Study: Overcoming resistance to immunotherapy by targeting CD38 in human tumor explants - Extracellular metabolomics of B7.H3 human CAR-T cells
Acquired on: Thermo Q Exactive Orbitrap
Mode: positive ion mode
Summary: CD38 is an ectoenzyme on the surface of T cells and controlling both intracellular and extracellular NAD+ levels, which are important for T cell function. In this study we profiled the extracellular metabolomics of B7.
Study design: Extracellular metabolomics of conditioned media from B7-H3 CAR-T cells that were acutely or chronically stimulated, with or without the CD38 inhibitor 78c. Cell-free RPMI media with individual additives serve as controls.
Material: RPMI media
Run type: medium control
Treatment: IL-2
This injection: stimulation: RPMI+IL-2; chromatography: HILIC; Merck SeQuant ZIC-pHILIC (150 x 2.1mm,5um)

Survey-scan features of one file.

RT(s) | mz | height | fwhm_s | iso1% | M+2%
522 | 84.044 | 5.2e5 | 11 | - | -
522 | 192.102 | 5.2e5 | 10 | - | -
524 | 200.165 | 2.9e6 | 14 | - | -
524 | 104.134 | 1.1e6 | 6 | - | -
524 | 160.043 | 5.2e5 | 18 | - | -
524 | 234.149 | 4.2e5 | 15 | - | -
524 | 723.052 | 2.9e5 | 8 | - | -
525 | 184.133 | 5.9e5 | 13 | - | -
526 | 74.060 | 2.2e6 | 7 | - | -
526 | 208.082 | 6.1e5 | 8 | - | -
526 | 236.077 | 5.8e5 | 6 | - | -
526 | 170.118 | 5.8e5 | 22 | - | -
526 | 237.108 | 4.6e5 | 7 | - | -
526 | 143.034 | 3.9e5 | 10 | - | -
527 | 145.050 | 2.1e6 | 11 | - | -
527 | 133.074 | 1.4e6 | 5 | - | -
527 | 716.061 | 1.2e6 | 16 | - | -
527 | 109.029 | 4.6e5 | 14 | - | -
527 | 803.847 | 3.5e5 | 8 | - | -
528 | 219.134 | 2.8e6 | 10 | - | -
528 | 307.026 | 1.5e6 | 7 | - | -
528 | 243.183 | 1.5e6 | 5 | - | -
528 | 488.179 | 9.6e5 | 18 | - | -
528 | 189.985 | 9.1e5 | 7 | - | -
528 | 710.070 | 6.2e5 | 13 | - | -
528 | 164.030 | 5.7e5 | 6 | - | -
528 | 172.072 | 4.8e5 | 8 | - | -
528 | 216.123 | 3.2e5 | 6 | - | -
529 | 282.064 | 3.0e6 | 11 | - | -
529 | 104.135 | 2.1e6 | 10 | - | -
529 | 179.041 | 1.9e6 | 17 | - | -
529 | 132.059 | 1.8e6 | 17 | - | -
529 | 287.044 | 1.5e6 | 19 | - | -
529 | 178.086 | 1.3e6 | 31 | - | -
529 | 721.055 | 1.3e6 | 18 | - | -
529 | 607.061 | 1.1e6 | 16 | - | -
529 | 304.046 | 1.1e6 | 21 | - | -
529 | 104.096 | 1.1e6 | 10 | - | -
529 | 552.060 | 9.8e5 | 17 | - | -
529 | 553.059 | 6.7e5 | 9 | - | -
529 | 383.116 | 6.1e5 | 5 | - | -
529 | 79.450 | 3.9e5 | 15 | - | -
530 | 104.112 | 3.0e6 | 8 | - | -
530 | 106.111 | 2.3e6 | 11 | - | -
530 | 104.079 | 2.1e6 | 15 | - | -
530 | 292.103 | 1.8e6 | 14 | - | -
530 | 93.045 | 1.5e6 | 5 | - | -
530 | 450.048 | 1.4e6 | 18 | - | -
530 | 104.101 | 1.3e6 | 9 | - | -
530 | 293.160 | 9.6e5 | 17 | - | -
530 | 603.067 | 9.4e5 | 11 | - | -
530 | 660.064 | 9.1e5 | 17 | - | -
530 | 256.093 | 7.6e5 | 14 | - | -
530 | 505.049 | 7.4e5 | 16 | - | -
530 | 181.038 | 7.1e5 | 19 | - | -
530 | 79.673 | 3.8e5 | 11 | - | -
532 | 336.053 | 2.8e6 | 18 | - | -
532 | 391.053 | 2.5e6 | 15 | - | -
532 | 285.047 | 2.1e6 | 19 | - | -
532 | 393.050 | 2.0e6 | 15 | - | -
532 | 104.136 | 1.9e6 | 15 | - | -
532 | 177.044 | 1.8e6 | 17 | - | -
532 | 342.044 | 1.7e6 | 18 | - | -
532 | 104.113 | 1.6e6 | 10 | - | -
532 | 283.050 | 1.6e6 | 21 | - | -
532 | 495.063 | 1.4e6 | 17 | - | -
532 | 78.067 | 1.3e6 | 7 | - | -
532 | 110.075 | 1.0e6 | 6 | - | -
532 | 132.054 | 1.0e6 | 13 | - | -
532 | 658.067 | 8.5e5 | 17 | - | -
532 | 354.077 | 6.4e5 | 11 | - | -
532 | 79.007 | 6.1e5 | 16 | - | -
532 | 79.006 | 4.8e5 | 15 | - | -
532 | 79.451 | 4.8e5 | 17 | - | -
533 | 332.095 | 3.0e6 | 8 | - | -
533 | 503.052 | 2.4e6 | 15 | - | -
533 | 132.107 | 2.3e6 | 14 | - | -
533 | 707.076 | 2.3e6 | 19 | - | -
533 | 442.060 | 2.0e6 | 17 | - | -
533 | 111.068 | 2.0e6 | 16 | - | -
533 | 291.160 | 1.8e6 | 18 | - | -
533 | 163.098 | 1.6e6 | 10 | - | -
533 | 605.064 | 1.4e6 | 17 | - | -
533 | 395.048 | 1.4e6 | 15 | - | -
533 | 554.057 | 1.2e6 | 5 | - | -
533 | 137.046 | 1.2e6 | 22 | - | -
533 | 184.097 | 1.0e6 | 19 | - | -
533 | 200.041 | 9.4e5 | 6 | - | -
533 | 662.061 | 9.3e5 | 14 | - | -
533 | 367.066 | 8.7e5 | 11 | - | -
533 | 609.058 | 8.5e5 | 17 | - | -
533 | 104.098 | 7.7e5 | 11 | - | -
533 | 79.229 | 6.4e5 | 18 | - | -
533 | 79.228 | 6.2e5 | 14 | - | -
533 | 174.998 | 5.9e5 | 8 | - | -
533 | 268.111 | 5.4e5 | 10 | - | -
533 | 656.070 | 4.7e5 | 17 | - | -
534 | 112.087 | 1.9e6 | 17 | - | -
534 | 107.066 | 1.5e6 | 8 | - | -
534 | 187.070 | 1.5e6 | 11 | - | -
